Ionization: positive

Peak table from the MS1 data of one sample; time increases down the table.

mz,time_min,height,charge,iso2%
782.570,3.92,6.4e3,-,-
573.114,3.93,1.6e4,-,-
574.103,3.93,1.6e4,2,-
574.354,3.93,1.5e4,-,-
572.868,3.93,1.4e4,2,-
757.810,3.93,8.4e3,3,-
585.364,3.94,1.7e4,-,-
585.110,3.94,1.6e4,2,-
583.872,3.94,1.4e4,-,-
772.811,3.94,1.1e4,-,-
586.353,3.94,7.8e3,2,-
773.148,3.94,6.3e3,-,-
584.623,3.94,6.2e3,-,-
586.601,3.94,8.5e3,-,-
774.465,3.94,7.6e3,-,-
787.835,3.94,5.6e3,-,-
595.128,3.95,2.1e4,-,-
596.367,3.95,2.0e4,-,-
596.118,3.95,1.8e4,2,-
594.879,3.95,1.6e4,2,-
597.608,3.95,8.5e3,-,-
595.630,3.95,6.5e3,-,-
789.141,3.95,6.3e3,-,-
590.872,3.95,6.0e3,-,-
782.563,3.95,5.6e3,-,-
596.870,3.95,5.2e3,-,-
787.489,3.95,8.5e3,-,-
597.359,3.95,8.2e3,-,-
606.137,3.96,2.2e4,2,-
607.374,3.96,2.1e4,-,-
605.887,3.96,1.9e4,2,-
607.122,3.96,1.8e4,2,-
801.833,3.96,8.0e3,3,-
607.874,3.96,6.8e3,-,-
601.877,3.96,6.0e3,-,-
803.484,3.96,5.2e3,-,-
608.617,3.96,1.1e4,-,-
608.365,3.96,8.8e3,-,-
617.144,3.97,2.7e4,2,-
618.380,3.97,2.3e4,-,-
